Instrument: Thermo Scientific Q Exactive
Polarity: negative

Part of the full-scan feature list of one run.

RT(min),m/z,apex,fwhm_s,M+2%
10.83,198.954,7.1e4,79,-
10.83,260.007,6.2e4,31,-
10.83,366.055,5.0e4,27,-
10.83,164.035,4.8e4,43,-
10.83,174.030,3.9e4,17,-
10.86,233.151,1.4e5,11,-
10.86,161.045,6.8e4,17,-
10.86,254.107,6.2e4,11,-
10.86,89.926,5.3e4,15,-
10.86,534.151,5.2e4,18,-
10.86,220.179,4.0e4,44,-
10.88,255.133,4.3e5,11,-
10.88,123.902,3.7e5,21,-
10.88,200.054,2.6e5,15,-
10.88,289.071,1.6e5,14,-
10.88,125.899,1.3e5,18,-
10.88,145.050,7.8e4,24,-
10.88,232.050,7.2e4,15,-
10.88,134.973,6.8e4,33,-
10.88,222.016,6.6e4,30,-
10.88,114.056,6.5e4,21,-
10.88,319.128,5.5e4,10,-
10.88,134.866,5.1e4,20,-
10.88,157.050,5.0e4,24,-
10.88,95.976,4.5e4,13,-
10.88,214.072,4.1e4,21,-
10.88,187.061,4.0e4,18,-
10.90,76.970,4.0e5,55,-
10.90,212.060,3.6e5,15,-
10.90,349.092,3.4e5,11,34
10.90,125.900,1.8e5,18,-
10.90,225.015,1.4e5,18,-
10.90,294.029,1.4e5,18,-
10.90,119.947,1.0e5,44,-
10.90,238.067,9.1e4,15,-
10.90,274.061,7.9e4,14,-
10.90,127.897,7.4e4,15,-
10.90,291.066,7.2e4,11,-
10.90,121.014,6.8e4,64,-
10.90,173.957,5.9e4,51,-
10.90,258.921,5.5e4,37,-
10.90,262.028,5.0e4,17,-
10.90,136.863,4.4e4,15,-
10.90,138.987,4.2e4,21,-
10.90,160.935,4.1e4,13,-
10.93,232.012,7.9e4,18,-
10.93,114.937,7.6e4,15,-
10.93,147.946,5.0e4,14,-
10.93,80.012,4.3e4,27,-
10.95,292.034,3.3e5,18,-
10.95,116.086,2.7e5,17,-
10.95,132.868,1.1e5,17,-
10.95,214.049,7.7e4,15,-
10.95,134.865,5.8e4,20,-
10.95,225.052,5.0e4,20,-
10.95,118.072,4.8e4,13,-
10.97,95.980,2.4e5,37,-
10.97,116.059,1.3e5,17,-
10.97,258.083,8.4e4,18,-
10.97,190.040,8.3e4,17,-
10.97,92.928,6.0e4,7,-
10.97,96.985,4.3e4,77,-
10.97,164.978,4.1e4,17,-
11.00,101.061,4.1e5,37,-
11.00,87.045,3.5e5,216,-
11.00,166.014,7.3e4,44,-
11.02,154.947,3.0e5,73,-
11.02,130.135,1.6e5,20,-
11.02,85.029,1.4e5,308,-
11.02,157.098,1.0e5,16,-
11.02,141.070,7.1e4,18,-
11.02,95.010,6.5e4,33,-
11.04,138.020,2.4e5,194,-
11.04,155.083,7.8e4,10,-
11.04,156.998,7.6e4,108,-
11.04,213.015,5.0e4,28,-
11.04,179.990,4.6e4,17,-
11.07,106.041,3.1e5,10,-
11.07,112.052,2.9e5,31,-
11.07,94.951,6.8e4,16,-
11.07,166.957,4.1e4,23,-
11.07,132.057,3.8e4,13,-
11.09,130.040,1.5e5,14,-
11.09,211.000,8.7e4,47,-
11.12,131.035,2.9e5,11,-
11.12,176.984,9.9e4,68,-
11.14,162.960,2.8e5,30,-
11.14,204.971,2.1e5,30,-
11.14,232.979,6.0e4,74,-
11.14,182.988,5.5e4,41,-
11.14,122.967,4.1e4,33,-
11.14,206.950,3.8e4,27,-
11.14,184.968,3.8e4,28,-
11.16,144.975,8.3e4,31,-
11.16,244.906,4.1e4,21,-
11.19,270.943,8.9e4,30,-
11.19,101.981,5.5e4,43,-
11.19,180.926,4.9e4,27,-
11.21,172.958,4.2e5,74,-
11.21,130.039,1.3e5,9,-
11.21,246.981,9.4e4,44,-
11.21,143.991,7.0e4,37,-
11.21,204.913,5.9e4,23,-
11.24,181.009,3.2e5,38,-
11.24,294.904,6.0e4,19,-
11.26,228.932,1.9e5,26,-
11.26,188.939,1.7e5,28,-
11.26,100.986,1.3e5,47,-
11.26,183.005,1.0e5,75,-
11.26,286.974,5.0e4,41,-
11.26,310.935,4.1e4,21,-
11.28,145.051,1.1e5,14,-
11.28,94.951,5.2e4,11,-
11.33,236.953,7.6e4,11,-
11.33,195.906,7.5e4,19,-
11.36,135.895,3.8e5,6,-
11.36,116.972,1.5e5,7,-
11.36,137.892,1.1e5,4,-
11.36,208.935,6.5e4,4,-
11.36,118.969,6.0e4,8,-
11.36,118.979,4.9e4,7,-
11.38,367.027,4.0e4,7,-
11.40,148.052,2.1e5,6,-
11.40,141.070,8.9e4,42,-
11.40,250.145,6.1e4,36,-
11.43,359.125,4.0e5,21,-
11.43,475.133,1.4e5,17,-
11.43,250.076,1.4e5,29,-
11.43,283.998,6.9e4,15,-
11.43,283.007,4.5e4,7,-
11.45,184.994,4.1e5,6,-
11.45,142.020,3.2e5,79,-
11.45,207.058,3.0e5,38,-
11.45,269.059,8.8e4,34,-
11.45,207.031,4.7e4,39,-
11.47,185.154,2.9e5,19,-
11.47,103.022,2.8e5,7,-
11.47,229.066,1.7e5,7,-
11.50,145.030,3.5e5,26,-
11.50,94.039,1.7e5,7,-
11.50,350.155,5.9e4,19,-
11.50,381.107,4.8e4,13,-
11.50,128.005,4.6e4,14,-
11.50,172.142,4.5e4,44,-
11.50,144.027,4.5e4,15,-
11.52,101.061,3.9e5,124,-
11.52,379.378,1.6e5,24,-
11.52,563.231,1.5e5,29,-
11.52,167.134,1.4e5,11,-
11.52,219.010,1.4e5,14,-
11.52,233.155,1.3e5,575,-
11.52,130.040,1.3e5,14,-
11.52,130.134,1.2e5,10,-
11.52,215.033,1.1e5,10,-
11.52,219.046,7.6e4,11,-
11.52,301.152,7.0e4,13,-
11.52,461.149,6.2e4,14,-
11.52,222.944,5.8e4,18,-
11.52,339.200,5.6e4,15,-
11.52,288.054,5.3e4,15,-
11.52,227.005,4.5e4,40,-
11.52,103.031,4.2e4,19,-
11.54,378.909,2.8e5,21,-
11.54,220.948,1.6e5,14,-
11.54,131.035,1.4e5,13,-
11.54,251.048,1.0e5,38,-
11.54,113.055,9.5e4,45,-
11.54,365.147,9.1e4,24,-
11.54,360.129,9.0e4,14,-
11.54,247.946,8.5e4,17,-
11.54,140.964,8.3e4,28,-
11.54,259.077,5.9e4,13,-
11.54,165.041,5.7e4,25,-
11.54,545.208,5.3e4,14,-
11.54,116.888,4.7e4,14,-
11.56,357.109,1.9e5,21,-
11.56,120.045,1.6e5,10,-
11.56,230.078,9.1e4,19,-
11.56,195.051,8.4e4,32,-
11.56,372.129,8.3e4,25,-
11.56,95.976,8.2e4,8,-
11.56,119.045,6.4e4,6,-
11.56,297.153,6.2e4,34,-
11.56,165.078,4.7e4,22,-
11.59,112.052,2.9e5,101,-
11.59,158.939,1.8e5,28,-
11.59,158.034,1.8e5,38,-
11.59,113.024,1.6e5,15,-
11.59,92.975,8.5e4,7,-
11.59,265.148,8.5e4,25,-
11.59,334.127,7.8e4,24,-
11.59,145.003,7.6e4,18,-
11.59,248.197,7.0e4,25,-
11.59,261.092,6.0e4,14,-
11.59,118.051,5.8e4,15,-
11.59,455.142,5.3e4,24,-
11.59,283.053,4.8e4,18,-
11.59,199.097,4.5e4,8,-
11.61,118.082,3.7e5,15,-
11.61,123.092,2.7e5,11,-
